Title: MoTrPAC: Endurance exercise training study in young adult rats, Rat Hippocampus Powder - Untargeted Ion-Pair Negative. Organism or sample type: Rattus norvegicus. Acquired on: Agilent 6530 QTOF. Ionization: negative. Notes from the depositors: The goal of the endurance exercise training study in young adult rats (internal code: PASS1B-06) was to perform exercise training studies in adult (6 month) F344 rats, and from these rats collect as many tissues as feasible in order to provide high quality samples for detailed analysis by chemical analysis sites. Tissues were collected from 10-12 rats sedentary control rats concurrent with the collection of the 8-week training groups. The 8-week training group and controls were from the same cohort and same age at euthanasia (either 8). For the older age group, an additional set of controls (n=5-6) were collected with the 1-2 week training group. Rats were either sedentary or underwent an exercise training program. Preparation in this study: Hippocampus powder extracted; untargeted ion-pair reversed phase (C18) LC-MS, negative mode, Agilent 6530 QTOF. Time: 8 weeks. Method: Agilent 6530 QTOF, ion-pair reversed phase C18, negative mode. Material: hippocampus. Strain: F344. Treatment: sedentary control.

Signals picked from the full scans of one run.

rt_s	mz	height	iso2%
579	1084.090	2.7e3	-
579	662.050	2.7e3	-
579	878.054	2.5e3	-
579	404.149	2.1e3	-
579	1106.074	2.0e3	-
579	906.124	1.7e3	-
579	905.128	1.6e3	-
579	1155.087	1.5e3	-
579	1170.217	1.5e3	-
579	1192.196	1.4e3	-
579	928.109	1.2e3	-
580	687.050	4.9e3	-
580	810.050	4.2e3	17
580	856.071	3.9e3	-
580	917.123	2.3e3	-
580	832.036	2.1e3	-
580	682.127	1.9e3	-
580	939.108	1.9e3	-
580	961.087	1.6e3	-
580	963.151	1.6e3	-
580	325.071	1.3e3	-
580	709.031	1.3e3	-
580	228.996	1.2e3	-
581	590.091	5.9e3	-
581	207.015	4.8e3	-
581	1045.053	4.2e3	-
581	135.030	4.2e3	-
581	138.971	2.7e3	-
581	1108.092	2.6e3	-
581	740.022	1.4e3	-
581	1040.041	1.3e3	-
581	968.044	1.3e3	-
582	962.069	3.2e3	20
582	672.020	3.1e3	-
582	718.041	3.1e3	-
582	823.060	1.4e3	-
582	358.056	1.4e3	-
582	639.045	1.3e3	-
583	907.025	6.0e3	-
583	526.996	2.5e3	-
583	929.007	2.2e3	-
583	801.077	2.0e3	-
583	694.003	1.9e3	-
583	343.076	1.3e3	-
583	548.979	1.2e3	-
584	846.020	5.6e3	-
584	504.078	5.5e3	-
584	868.002	3.9e3	-
584	463.999	3.5e3	-
584	160.044	3.4e3	-
584	357.074	1.8e3	-
584	889.982	1.8e3	-
584	146.966	1.8e3	-
585	678.096	4.0e3	-
585	424.977	1.8e3	-
585	649.992	1.5e3	-
586	59.015	2.3e3	-
586	184.986	2.3e3	-
586	381.986	2.1e3	-
586	137.037	1.7e3	-
586	792.128	1.6e3	-
586	369.276	1.6e3	-
586	561.969	1.4e3	-
587	827.045	3.5e3	-
587	306.077	3.0e3	-
587	1185.090	2.8e3	-
587	195.992	2.5e3	-
587	529.123	2.3e3	-
587	928.059	1.7e3	-
587	539.984	1.6e3	-
587	708.143	1.5e3	-
588	764.052	5.4e3	-
588	883.998	1.5e3	-
588	627.089	1.2e3	-
589	96.961	4.8e3	-
589	959.986	4.3e3	-
589	938.004	2.4e3	-
589	709.114	1.6e3	-
589	607.108	1.3e3	-
590	194.928	4.9e3	-
590	904.016	2.9e3	-
590	119.035	1.3e3	-
591	1124.061	5.4e3	-
591	696.143	3.3e3	-
591	1146.047	3.2e3	-
591	1104.047	2.8e3	-
591	1107.143	2.4e3	-
591	765.054	1.7e3	-
591	768.100	1.5e3	-
591	1126.060	1.5e3	-
591	514.038	1.4e3	-
591	771.078	1.3e3	-
592	1082.063	5.8e3	12
592	1048.075	5.2e3	-
592	798.933	3.3e3	-
592	436.957	2.9e3	-
592	820.916	2.0e3	-
592	1042.063	1.9e3	-
592	458.940	1.8e3	-
592	1045.136	1.4e3	-
592	847.135	1.3e3	-
593	722.950	4.8e3	-
593	1113.127	4.3e3	-
593	641.206	2.6e3	-
593	523.991	2.5e3	-
593	360.971	1.9e3	-
593	885.969	1.8e3	-
593	1160.914	1.7e3	-
593	1084.927	1.6e3	-
593	662.102	1.3e3	-
594	720.011	4.8e3	-
594	1171.966	2.2e3	-
594	685.006	2.0e3	-
594	1056.931	1.8e3	-
594	648.976	1.6e3	-
594	716.934	1.5e3	-
594	934.056	1.5e3	-
595	912.075	4.4e3	-
595	782.015	2.5e3	-
595	441.041	2.1e3	-
595	739.006	2.0e3	-
595	1143.973	2.0e3	-
595	1161.931	1.5e3	-
595	1147.039	1.4e3	-
595	612.011	1.4e3	-
595	1134.007	1.2e3	-
596	781.037	3.2e3	-
596	1070.975	2.7e3	-
596	807.046	2.5e3	-
596	868.071	2.4e3	-
596	905.965	2.0e3	-
596	525.948	1.4e3	-
596	826.039	1.4e3	-
596	380.016	1.2e3	-
597	1158.006	4.9e3	-
597	368.999	4.1e3	-
597	485.102	2.6e3	-
597	1136.027	2.5e3	-
597	730.977	2.4e3	-
597	681.072	2.4e3	-
597	1021.088	2.4e3	-
597	773.084	2.2e3	-
597	918.996	2.0e3	-
597	670.959	1.9e3	-
597	869.049	1.6e3	-
597	657.059	1.6e3	-
597	831.966	1.6e3	-
597	594.061	1.4e3	-
598	897.015	5.9e3	-
598	1109.986	4.7e3	-
598	818.010	3.9e3	-
598	693.000	3.5e3	-
598	1088.004	3.3e3	-
598	682.956	1.9e3	-
598	1120.031	1.8e3	-
598	690.985	1.8e3	-
598	1022.952	1.7e3	-
598	1179.988	1.6e3	-
598	697.180	1.5e3	-
598	891.012	1.5e3	-
598	893.900	1.5e3	-
598	978.936	1.3e3	-
598	670.963	1.3e3	-
599	1175.037	3.9e3	-
599	1197.023	3.0e3	-
599	530.007	2.7e3	-
599	532.982	2.4e3	-
599	1142.011	2.4e3	-
599	802.016	2.1e3	-
599	791.973	1.5e3	-
599	839.993	1.3e3	-
599	1139.997	1.2e3	-
599	912.982	1.2e3	-
599	1111.007	1.2e3	-
600	640.031	5.8e3	-
600	769.990	5.1e3	-
600	662.009	2.3e3	-
600	674.990	1.7e3	-
600	642.965	1.4e3	-
601	405.028	2.6e3	-
601	552.996	1.6e3	-
602	518.085	1.9e3	-
602	674.083	1.2e3	-
603	683.214	1.5e3	-
604	604.105	2.9e3	39
606	720.143	4.1e3	14
606	684.140	1.6e3	-
606	803.838	1.3e3	-
607	916.211	1.6e3	-
607	493.106	1.2e3	-
612	678.985	4.4e3	-
612	700.967	2.8e3	-
612	845.985	2.3e3	-
612	867.966	2.2e3	-
612	338.989	2.1e3	-
612	766.108	1.9e3	-
612	390.116	1.9e3	-
612	722.949	1.7e3	-
612	633.126	1.4e3	-
612	455.098	1.3e3	-
